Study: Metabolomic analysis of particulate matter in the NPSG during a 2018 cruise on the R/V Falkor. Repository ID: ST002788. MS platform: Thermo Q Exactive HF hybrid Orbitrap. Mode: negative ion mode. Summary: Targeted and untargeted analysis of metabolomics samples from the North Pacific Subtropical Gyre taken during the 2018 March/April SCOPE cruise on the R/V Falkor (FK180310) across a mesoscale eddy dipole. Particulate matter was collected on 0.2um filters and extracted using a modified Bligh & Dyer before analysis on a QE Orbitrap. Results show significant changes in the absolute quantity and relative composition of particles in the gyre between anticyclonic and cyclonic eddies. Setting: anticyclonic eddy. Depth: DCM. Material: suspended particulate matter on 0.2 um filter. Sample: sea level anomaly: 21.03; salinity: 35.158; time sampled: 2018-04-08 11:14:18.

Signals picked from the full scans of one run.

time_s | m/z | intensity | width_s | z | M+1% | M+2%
789 | 96.870 | 7.6e5 | 24 | - | - | -
789 | 97.029 | 7.6e5 | 28 | - | - | -
790 | 318.857 | 1.2e6 | 24 | - | - | -
791 | 96.888 | 8.3e5 | 9 | - | - | -
793 | 534.766 | 1.1e6 | 36 | - | - | -
793 | 61.000 | 1.1e6 | 32 | - | - | -
793 | 81.952 | 7.5e5 | 31 | - | - | -
798 | 60.983 | 1.0e6 | 16 | - | - | -
798 | 97.009 | 1.5e6 | 8 | - | - | -
798 | 96.714 | 1.4e6 | 10 | - | - | -
799 | 60.967 | 9.4e5 | 8 | - | - | -
800 | 216.909 | 5.1e6 | 46 | - | - | -
800 | 83.024 | 1.7e6 | 10 | - | - | -
808 | 61.017 | 7.4e5 | 15 | - | - | -
809 | 216.897 | 7.2e6 | 57 | 1 | 16 | -
810 | 83.024 | 1.4e6 | 7 | - | - | -
810 | 96.714 | 7.6e5 | 4 | - | - | -
811 | 109.040 | 1.3e6 | 12 | - | - | -
813 | 96.714 | 8.7e5 | 6 | - | - | -
814 | 106.040 | 4.4e6 | 8 | - | - | -
814 | 145.051 | 8.5e5 | 10 | - | - | -
816 | 61.001 | 1.2e6 | 25 | - | - | -
817 | 232.874 | 8.5e5 | 45 | - | - | -
822 | 61.996 | 9.4e5 | 710 | - | - | -
825 | 60.983 | 1.0e6 | 13 | - | - | -
827 | 137.940 | 1.3e6 | 35 | - | - | -
832 | 248.973 | 4.3e7 | 169 | 1 | 2 | -
832 | 216.909 | 1.9e7 | 4 | - | - | -
832 | 314.865 | 1.5e7 | 4 | 1 | 14 | 25
832 | 136.939 | 1.0e7 | 72 | - | - | -
832 | 118.941 | 6.6e6 | 4 | - | - | -
832 | 434.815 | 3.2e6 | 4 | - | - | -
832 | 330.842 | 1.9e6 | 4 | - | - | -
832 | 152.917 | 1.4e6 | 51 | - | - | -
832 | 346.872 | 1.4e6 | 5 | - | - | -
832 | 238.879 | 1.0e6 | 5 | - | - | -
832 | 348.870 | 1.0e6 | 5 | - | - | -
832 | 154.905 | 9.0e5 | 4 | - | - | -
836 | 90.970 | 1.3e6 | 19 | - | - | -
836 | 60.967 | 8.3e5 | 12 | - | - | -
836 | 61.001 | 7.9e5 | 11 | - | - | -
838 | 61.000 | 1.1e6 | 23 | - | - | -
838 | 96.969 | 1.1e6 | 37 | - | - | -
844 | 90.970 | 1.6e6 | 5 | - | - | -
848 | 106.040 | 7.1e6 | 5 | - | - | -
848 | 109.040 | 2.1e6 | 5 | - | - | -
848 | 83.024 | 2.0e6 | 5 | - | - | -
848 | 145.051 | 9.5e5 | 5 | - | - | -
848 | 68.013 | 9.4e5 | 5 | - | - | -
848 | 65.013 | 7.9e5 | 6 | - | - | -
851 | 90.970 | 1.6e6 | 7 | - | - | -
851 | 60.983 | 9.8e5 | 4 | - | - | -
857 | 194.927 | 1.4e7 | 4 | - | - | -
858 | 60.983 | 8.6e5 | 5 | - | - | -
862 | 107.035 | 2.5e6 | 13 | - | - | -
862 | 132.056 | 1.5e6 | 12 | 1 | 9 | -
862 | 130.040 | 8.1e5 | 4 | - | - | -
862 | 148.051 | 7.3e5 | 7 | - | - | -
863 | 132.983 | 1.2e6 | 29 | - | - | -
867 | 90.970 | 1.8e6 | 17 | - | - | -
868 | 60.983 | 9.6e5 | 17 | - | - | -
875 | 61.001 | 7.5e5 | 28 | - | - | -
875 | 90.970 | 1.8e6 | 10 | - | - | -
881 | 60.983 | 1.1e6 | 46 | - | - | -
886 | 61.001 | 1.0e6 | 83 | - | - | -
892 | 131.035 | 8.3e5 | 4 | - | - | -
892 | 120.056 | 7.3e5 | 12 | - | - | -
897 | 94.979 | 1.9e6 | 13 | - | - | -
898 | 132.056 | 1.5e6 | 7 | 1 | 9 | -
898 | 132.983 | 1.4e6 | 33 | - | - | -
898 | 148.051 | 8.8e5 | 7 | - | - | -
901 | 106.040 | 9.2e6 | 7 | 1 | 5 | -
901 | 107.035 | 3.2e6 | 7 | - | - | -
901 | 83.024 | 2.6e6 | 6 | - | - | -
901 | 109.040 | 2.5e6 | 7 | - | - | -
901 | 91.029 | 1.5e6 | 7 | - | - | -
901 | 145.051 | 1.3e6 | 6 | - | - | -
901 | 65.013 | 1.3e6 | 4 | - | - | -
901 | 68.013 | 1.2e6 | 4 | - | - | -
901 | 92.024 | 1.0e6 | 7 | - | - | -
901 | 122.035 | 8.9e5 | 7 | - | - | -
901 | 66.009 | 8.6e5 | 5 | - | - | -
901 | 136.051 | 7.9e5 | 7 | - | - | -
901 | 134.035 | 7.8e5 | 6 | - | - | -
901 | 163.062 | 7.7e5 | 7 | - | - | -
903 | 94.979 | 1.6e6 | 6 | - | - | -
904 | 90.970 | 2.0e6 | 26 | - | - | -
906 | 68.013 | 8.7e5 | 5 | - | - | -
921 | 68.013 | 8.1e5 | 4 | - | - | -
922 | 94.979 | 1.7e6 | 5 | - | - | -
925 | 74.993 | 6.6e6 | 335 | - | - | -
927 | 68.013 | 8.4e5 | 5 | - | - | -
930 | 60.983 | 9.1e5 | 22 | - | - | -
931 | 83.024 | 2.2e6 | 6 | - | - | -
931 | 136.051 | 8.7e5 | 4 | - | - | -
931 | 148.051 | 8.6e5 | 13 | - | - | -
936 | 94.979 | 1.8e6 | 18 | - | - | -
937 | 132.983 | 1.4e6 | 37 | - | - | -
940 | 60.983 | 9.7e5 | 10 | - | - | -
947 | 61.000 | 9.7e5 | 20 | - | - | -
949 | 116.927 | 1.0e6 | 33 | - | - | -
952 | 145.051 | 8.9e5 | 6 | - | - | -
955 | 107.036 | 1.5e6 | 6 | - | - | -
959 | 118.941 | 8.6e5 | 4 | - | - | -
960 | 60.983 | 9.9e5 | 20 | - | - | -
965 | 106.040 | 6.5e6 | 8 | - | - | -
965 | 83.024 | 2.1e6 | 6 | - | - | -
965 | 68.013 | 9.2e5 | 6 | - | - | -
966 | 61.001 | 7.5e5 | 11 | - | - | -
967 | 60.983 | 1.1e6 | 11 | - | - | -
975 | 60.982 | 8.5e5 | 5 | - | - | -
979 | 75.993 | 9.5e5 | 329 | - | - | -
980 | 94.979 | 1.6e6 | 10 | - | - | -
982 | 60.983 | 1.1e6 | 12 | - | - | -
986 | 132.983 | 1.6e6 | 65 | - | - | -
992 | 60.983 | 8.9e5 | 12 | - | - | -
999 | 132.056 | 1.5e6 | 6 | 1 | 6 | -
999 | 145.051 | 9.0e5 | 6 | - | - | -
1010 | 60.983 | 1.1e6 | 13 | - | - | -
1019 | 132.983 | 1.7e6 | 22 | - | - | -
1020 | 107.035 | 2.2e6 | 6 | - | - | -
1020 | 68.013 | 9.2e5 | 7 | - | - | -
1020 | 148.051 | 8.3e5 | 6 | - | - | -
1020 | 65.013 | 7.6e5 | 5 | - | - | -
1023 | 60.983 | 1.0e6 | 17 | - | - | -
1023 | 61.001 | 7.4e5 | 7 | - | - | -
1027 | 61.001 | 1.1e6 | 35 | - | - | -
1028 | 62.996 | 6.3e6 | 441 | - | - | -
1033 | 94.979 | 1.6e6 | 50 | - | - | -
1040 | 132.983 | 1.7e6 | 21 | - | - | -
1040 | 156.012 | 1.4e6 | 476 | - | - | -
1040 | 60.983 | 9.8e5 | 18 | - | - | -
1041 | 76.990 | 1.0e6 | 333 | - | - | -
1043 | 106.040 | 6.6e6 | 14 | - | - | -
1043 | 109.040 | 2.1e6 | 14 | - | - | -
1043 | 83.024 | 2.0e6 | 5 | - | - | -
1043 | 132.056 | 1.3e6 | 17 | 1 | 7 | -
1043 | 145.051 | 1.1e6 | 4 | - | - | -
1043 | 68.013 | 9.5e5 | 5 | - | - | -
1043 | 92.024 | 8.4e5 | 4 | - | - | -
1053 | 61.001 | 9.6e5 | 18 | - | - | -
1059 | 60.983 | 9.8e5 | 4 | - | - | -
1065 | 94.979 | 1.4e6 | 12 | - | - | -
1066 | 60.983 | 1.0e6 | 12 | - | - | -
1067 | 106.040 | 5.1e6 | 17 | - | - | -
1067 | 109.040 | 1.7e6 | 13 | 1 | 6 | -
1067 | 65.013 | 7.8e5 | 6 | - | - | -
1073 | 94.979 | 1.4e6 | 12 | - | - | -
1074 | 132.983 | 1.4e6 | 17 | - | - | -
1086 | 96.959 | 1.9e6 | 9 | - | - | -
1088 | 132.983 | 1.5e6 | 25 | - | - | -
1093 | 96.959 | 1.6e6 | 32 | - | - | -
1093 | 61.001 | 1.1e6 | 17 | - | - | -
1102 | 94.979 | 1.5e6 | 35 | - | - | -
1112 | 132.983 | 1.3e6 | 44 | - | - | -
1113 | 83.024 | 3.2e6 | 9 | - | - | -
1116 | 106.040 | 7.7e6 | 10 | - | - | -
1116 | 107.035 | 2.2e6 | 11 | 1 | 5 | -
1116 | 132.056 | 1.6e6 | 25 | 1 | 9 | -
1116 | 145.051 | 1.1e6 | 8 | - | - | -
1116 | 136.051 | 9.9e5 | 5 | - | - | -
1116 | 148.051 | 9.5e5 | 8 | - | - | -
1117 | 109.040 | 3.1e6 | 10 | 1 | 5 | -
1117 | 68.013 | 1.4e6 | 5 | - | - | -
1117 | 92.024 | 1.1e6 | 8 | - | - | -
1117 | 65.013 | 1.1e6 | 5 | - | - | -
1117 | 82.029 | 9.1e5 | 6 | - | - | -
1117 | 122.035 | 8.7e5 | 9 | - | - | -
1119 | 66.009 | 7.7e5 | 12 | - | - | -
1120 | 60.983 | 9.7e5 | 29 | - | - | -
1131 | 60.967 | 7.3e5 | 5 | - | - | -
1138 | 68.013 | 1.3e6 | 9 | - | - | -
1138 | 61.001 | 1.1e6 | 27 | - | - | -
1141 | 94.979 | 1.4e6 | 13 | - | - | -
1142 | 90.970 | 3.1e6 | 258 | - | - | -
1146 | 82.029 | 7.3e5 | 17 | - | - | -
1147 | 134.035 | 8.1e5 | 9 | - | - | -
1147 | 163.062 | 7.5e5 | 10 | - | - | -
1148 | 94.979 | 1.4e6 | 6 | - | - | -
1151 | 94.979 | 1.3e6 | 143 | - | - | -
1157 | 83.024 | 2.8e6 | 5 | - | - | -
1157 | 136.051 | 1.0e6 | 10 | - | - | -
1157 | 82.029 | 9.0e5 | 7 | - | - | -
1157 | 66.009 | 9.0e5 | 8 | - | - | -
1160 | 68.013 | 1.3e6 | 13 | - | - | -
1160 | 92.024 | 9.8e5 | 17 | - | - | -
1160 | 134.035 | 7.3e5 | 9 | - | - | -
1162 | 140.965 | 2.5e6 | 33 | 1 | 15 | 19
1162 | 156.942 | 1.1e6 | 33 | - | - | -
1165 | 246.930 | 3.7e6 | 44 | 1 | 16 | 15
1166 | 180.957 | 4.2e6 | 41 | - | - | -
1169 | 312.902 | 2.2e6 | 48 | 1 | 18 | -
1169 | 262.908 | 7.3e5 | 43 | - | - | -
1171 | 222.915 | 1.0e6 | 33 | - | - | -
1172 | 418.867 | 1.9e6 | 47 | - | - | -
1172 | 328.880 | 7.4e5 | 31 | - | - | -
1177 | 378.874 | 8.0e5 | 39 | - | - | -
1179 | 352.894 | 1.8e6 | 59 | 1 | 16 | -
1179 | 524.831 | 9.2e5 | 62 | 1 | 23 | -
1180 | 303.903 | 2.4e6 | 78 | - | - | -
1180 | 65.013 | 1.0e6 | 4 | - | - | -
1180 | 61.017 | 8.4e5 | 8 | - | - | -
1184 | 60.983 | 1.1e6 | 42 | - | - | -
1185 | 409.868 | 2.7e6 | 86 | - | - | -
1185 | 389.871 | 2.4e6 | 84 | - | - | -
1186 | 61.995 | 8.6e6 | 711 | - | - | -
1186 | 286.923 | 1.4e6 | 54 | - | - | -
1187 | 250.921 | 1.5e6 | 64 | - | - | -
1187 | 283.906 | 1.4e6 | 63 | - | - | -
1187 | 291.895 | 7.4e5 | 53 | - | - | -
1188 | 336.889 | 2.5e6 | 85 | 1 | 18 | -
1190 | 96.987 | 3.6e6 | 31 | - | - | -
1191 | 356.885 | 2.7e6 | 94 | - | - | -
1197 | 60.983 | 1.1e6 | 4 | - | - | -
1197 | 60.967 | 1.1e6 | 4 | - | - | -
1197 | 65.013 | 8.5e5 | 7 | - | - | -
1199 | 442.851 | 1.3e6 | 91 | 2 | 29 | -
1199 | 397.859 | 1.0e6 | 55 | - | - | -
1200 | 61.001 | 1.2e6 | 118 | - | - | -
1205 | 417.856 | 8.9e5 | 43 | - | - | -
1205 | 337.390 | 7.2e5 | 37 | - | - | -
1205 | 60.992 | 5.9e8 | 711 | - | - | -
1205 | 609.789 | 8.8e5 | 41 | - | - | -
1209 | 107.035 | 2.8e6 | 4 | - | - | -
1209 | 83.024 | 2.7e6 | 6 | - | - | -
1209 | 91.029 | 1.9e6 | 7 | - | - | -
1209 | 68.013 | 1.3e6 | 6 | - | - | -
1209 | 145.051 | 1.3e6 | 4 | - | - | -
1209 | 65.013 | 9.4e5 | 10 | - | - | -
1209 | 136.051 | 9.4e5 | 5 | - | - | -
1209 | 148.051 | 9.2e5 | 5 | - | - | -
1209 | 122.035 | 8.9e5 | 7 | - | - | -
1209 | 107.024 | 8.4e5 | 4 | - | - | -
1209 | 82.029 | 8.3e5 | 6 | - | - | -
1209 | 163.062 | 7.7e5 | 7 | - | - | -
1210 | 109.040 | 2.3e6 | 6 | - | - | -
1210 | 164.963 | 1.1e6 | 116 | - | - | -
1212 | 310.878 | 5.2e6 | 62 | - | - | -
1212 | 138.940 | 1.1e6 | 28 | - | - | -
1212 | 244.906 | 4.9e6 | 61 | - | - | -
1212 | 178.933 | 1.8e6 | 57 | - | - | -
1213 | 416.842 | 5.7e6 | 67 | - | - | -
1213 | 350.870 | 5.0e6 | 66 | - | - | -
1213 | 562.799 | 1.6e6 | 75 | - | - | -
1214 | 204.913 | 3.4e6 | 57 | - | - | -
1214 | 456.835 | 3.3e6 | 63 | - | - | -
1215 | 116.958 | 8.1e5 | 51 | - | - | -
1219 | 522.807 | 2.6e6 | 67 | - | - | -
1219 | 462.850 | 1.8e6 | 108 | - | - | -
1219 | 840.700 | 1.5e6 | 94 | - | - | -
1220 | 364.873 | 8.1e5 | 53 | - | - | -
1227 | 83.024 | 4.2e6 | 11 | - | - | -
1227 | 68.013 | 2.2e6 | 5 | - | - | -
1227 | 65.013 | 1.4e6 | 4 | - | - | -
1227 | 92.024 | 1.0e6 | 12 | - | - | -
1227 | 65.997 | 8.1e5 | 10 | - | - | -
1228 | 344.877 | 9.4e5 | 45 | - | - | -
1229 | 145.051 | 9.8e5 | 12 | - | - | -
1229 | 105.045 | 8.1e5 | 9 | - | - | -
1229 | 131.035 | 7.3e5 | 10 | - | - | -
1230 | 106.040 | 8.4e6 | 11 | - | - | -
1230 | 132.056 | 9.4e5 | 19 | - | - | -
1230 | 82.029 | 8.3e5 | 18 | - | - | -
1230 | 134.035 | 7.3e5 | 9 | - | - | -
1231 | 355.873 | 4.2e6 | 74 | - | - | -
1231 | 621.792 | 1.1e6 | 21 | - | - | -
1232 | 188.939 | 3.8e7 | 123 | - | - | -
1232 | 375.869 | 3.9e6 | 96 | - | - | -
1232 | 495.836 | 1.9e6 | 117 | - | - | -
1232 | 60.983 | 1.1e6 | 27 | - | - | -
1233 | 515.832 | 1.8e6 | 75 | - | - | -
1235 | 163.963 | 1.3e6 | 122 | - | - | -
1235 | 60.983 | 1.1e6 | 32 | - | - | -
1235 | 189.942 | 1.0e6 | 118 | - | - | -
1240 | 674.773 | 7.7e5 | 33 | 1 | 49 | -
1241 | 568.813 | 1.2e6 | 117 | - | - | -
1245 | 68.013 | 1.8e6 | 4 | - | - | -
1245 | 548.817 | 1.6e6 | 80 | - | - | -
1245 | 65.013 | 1.1e6 | 4 | - | - | -
1245 | 122.035 | 9.6e5 | 5 | - | - | -
1248 | 166.957 | 1.6e7 | 126 | - | - | -
1250 | 507.836 | 1.8e6 | 88 | - | - | -
1250 | 296.908 | 1.4e6 | 113 | - | - | -
1250 | 779.730 | 1.3e6 | 18 | 1 | 61 | -
1250 | 758.751 | 1.3e6 | 49 | - | - | -
1251 | 206.949 | 6.5e6 | 108 | 1 | 3 | -
1251 | 402.872 | 1.7e6 | 88 | - | - | -
1253 | 92.024 | 7.6e5 | 11 | - | - | -
1255 | 62.996 | 5.6e6 | 43 | - | - | -
1256 | 683.775 | 1.1e6 | 24 | - | - | -
1258 | 336.901 | 1.7e6 | 108 | - | - | -
1259 | 400.868 | 1.2e8 | 88 | - | - | -
1259 | 228.932 | 1.1e8 | 117 | 1 | 2 | 2
1259 | 162.959 | 9.3e7 | 122 | - | - | -
1259 | 334.896 | 8.2e7 | 102 | - | - | -
1259 | 294.904 | 8.1e7 | 109 | - | - | -
1259 | 453.851 | 6.0e6 | 63 | - | - | -
1259 | 348.388 | 4.5e6 | 77 | - | - | -
1259 | 754.083 | 2.6e6 | 35 | - | - | -
1259 | 378.886 | 1.3e6 | 72 | - | - | -
1260 | 367.882 | 5.3e7 | 80 | - | - | -
1260 | 440.861 | 3.7e7 | 100 | 1 | 5 | -
1260 | 122.966 | 3.5e7 | 126 | - | - | -
1260 | 632.793 | 1.3e7 | 56 | 1 | 9 | -
1260 | 312.914 | 7.2e6 | 93 | - | - | -
1260 | 314.900 | 6.2e6 | 80 | 1 | 6 | -
1260 | 401.370 | 5.6e6 | 63 | - | - | -
1260 | 526.828 | 5.0e6 | 56 | - | - | -
1260 | 601.804 | 3.0e6 | 56 | - | - | -
1260 | 480.853 | 1.1e6 | 62 | - | - | -
1260 | 454.352 | 8.8e5 | 56 | - | - | -
1262 | 96.987 | 4.5e6 | 89 | - | - | -
1264 | 268.925 | 3.4e7 | 111 | - | - | -
1264 | 546.825 | 1.4e7 | 85 | 1 | 8 | -
1264 | 484.851 | 5.0e6 | 95 | - | - | -
1264 | 296.919 | 3.8e6 | 81 | - | - | -
1264 | 613.800 | 3.7e6 | 55 | - | - | -
1264 | 60.983 | 9.7e5 | 11 | - | - | -
1264 | 568.834 | 9.5e5 | 9 | - | - | -
1264 | 230.947 | 9.1e5 | 60 | - | - | -
1264 | 754.417 | 8.1e5 | 15 | - | - | -
1265 | 295.907 | 2.9e6 | 108 | - | - | -
1266 | 368.884 | 3.0e6 | 62 | - | - | -
1266 | 792.242 | 1.3e6 | 34 | 2 | 63 | -
1266 | 442.867 | 9.4e5 | 63 | - | - | -
1267 | 612.797 | 4.0e7 | 64 | - | - | -
1267 | 506.832 | 2.8e7 | 88 | - | - | -
1267 | 559.815 | 1.7e7 | 56 | - | - | -
1267 | 665.780 | 1.6e7 | 49 | - | - | -
1267 | 106.040 | 7.5e6 | 4 | - | - | -
1267 | 401.871 | 6.8e6 | 88 | - | - | -
1267 | 654.788 | 5.3e6 | 49 | - | - | -
1267 | 83.024 | 2.8e6 | 8 | - | - | -
1267 | 560.316 | 2.6e6 | 54 | - | - | -
1267 | 707.769 | 2.2e6 | 49 | 1 | 21 | -
1267 | 633.295 | 2.0e6 | 47 | - | - | -
1267 | 643.797 | 1.7e6 | 51 | - | - | -
1267 | 739.260 | 1.6e6 | 45 | 2 | 88 | -
1267 | 165.973 | 1.6e6 | 40 | - | - | -
1267 | 65.013 | 8.3e5 | 5 | - | - | -
1267 | 674.799 | 8.2e5 | 13 | - | - | -
1267 | 92.024 | 8.1e5 | 4 | - | - | -
1267 | 719.096 | 7.6e5 | 31 | - | - | -
1267 | 120.056 | 7.4e5 | 12 | - | - | -
1268 | 347.886 | 5.1e7 | 81 | - | - | -
1268 | 824.726 | 2.1e7 | 56 | - | - | -
1268 | 685.775 | 1.3e7 | 49 | 1 | 9 | -
1268 | 579.810 | 1.0e7 | 56 | 1 | 11 | -
1268 | 738.758 | 8.9e6 | 50 | 1 | 16 | -
1268 | 140.977 | 6.9e6 | 99 | - | - | -
1268 | 791.740 | 5.8e6 | 44 | 1 | 14 | -
1268 | 802.740 | 3.3e6 | 34 | - | - | -
1268 | 719.263 | 2.3e6 | 39 | 2 | 102 | -
1268 | 686.277 | 2.1e6 | 48 | 2 | 59 | -
1268 | 145.983 | 1.8e6 | 123 | - | - | -
1268 | 580.312 | 1.7e6 | 55 | 2 | 66 | -
1268 | 772.245 | 1.4e6 | 39 | 2 | 106 | -
1268 | 826.731 | 9.9e5 | 56 | - | - | -
1268 | 852.712 | 8.1e5 | 26 | - | - | -
1268 | 754.752 | 7.7e5 | 26 | - | - | -
1268 | 789.739 | 7.4e5 | 29 | - | - | -
1269 | 335.900 | 3.5e6 | 101 | - | - | -
1269 | 873.379 | 1.4e6 | 4 | - | - | -
1269 | 825.228 | 1.1e6 | 44 | - | - | -
1269 | 864.718 | 9.9e5 | 33 | - | - | -
1270 | 356.904 | 1.1e6 | 87 | - | - | -
1271 | 789.405 | 2.5e6 | 39 | - | - | -
1271 | 150.962 | 1.3e6 | 94 | - | - | -
1273 | 184.967 | 7.7e6 | 116 | - | - | -
1273 | 272.922 | 4.2e6 | 115 | 1 | 5 | -
1273 | 190.954 | 3.9e6 | 115 | - | - | -
1273 | 348.888 | 2.8e6 | 64 | - | - | -
1273 | 537.833 | 9.8e5 | 33 | - | - | -
1273 | 168.972 | 7.3e5 | 67 | - | - | -
1275 | 295.405 | 1.5e6 | 72 | - | - | -
1277 | 732.093 | 2.5e6 | 45 | - | - | -
1277 | 845.224 | 7.8e5 | 9 | - | - | -
1277 | 716.789 | 7.6e5 | 27 | - | - | -
1277 | 780.761 | 7.4e5 | 16 | - | - | -
1278 | 100.984 | 3.8e7 | 88 | 1 | 1 | 1
1278 | 718.762 | 1.8e7 | 49 | - | - | -
1278 | 771.744 | 7.5e6 | 49 | - | - | -
1278 | 271.938 | 5.4e6 | 35 | - | - | -
1278 | 613.299 | 2.7e6 | 48 | - | - | -
1278 | 666.281 | 2.7e6 | 48 | 2 | 75 | -
1278 | 767.414 | 2.4e6 | 31 | - | - | -
1278 | 760.751 | 2.0e6 | 38 | - | - | -
1278 | 183.983 | 1.4e6 | 36 | - | - | -
1278 | 621.818 | 1.1e6 | 16 | - | - | -
1278 | 648.118 | 1.1e6 | 36 | - | - | -
1278 | 832.713 | 1.1e6 | 34 | - | - | -
1279 | 311.930 | 6.9e6 | 30 | - | - | -
1279 | 696.774 | 2.5e6 | 48 | 1 | 10 | -
1279 | 161.975 | 2.4e6 | 35 | - | - | -
1279 | 100.000 | 2.3e6 | 45 | - | - | -
1279 | 590.816 | 1.8e6 | 46 | - | - | -
1279 | 813.733 | 1.2e6 | 49 | - | - | -
1279 | 60.983 | 1.1e6 | 18 | - | - | -
1279 | 614.801 | 1.0e6 | 64 | - | - | -
1280 | 368.384 | 4.8e6 | 64 | - | - | -
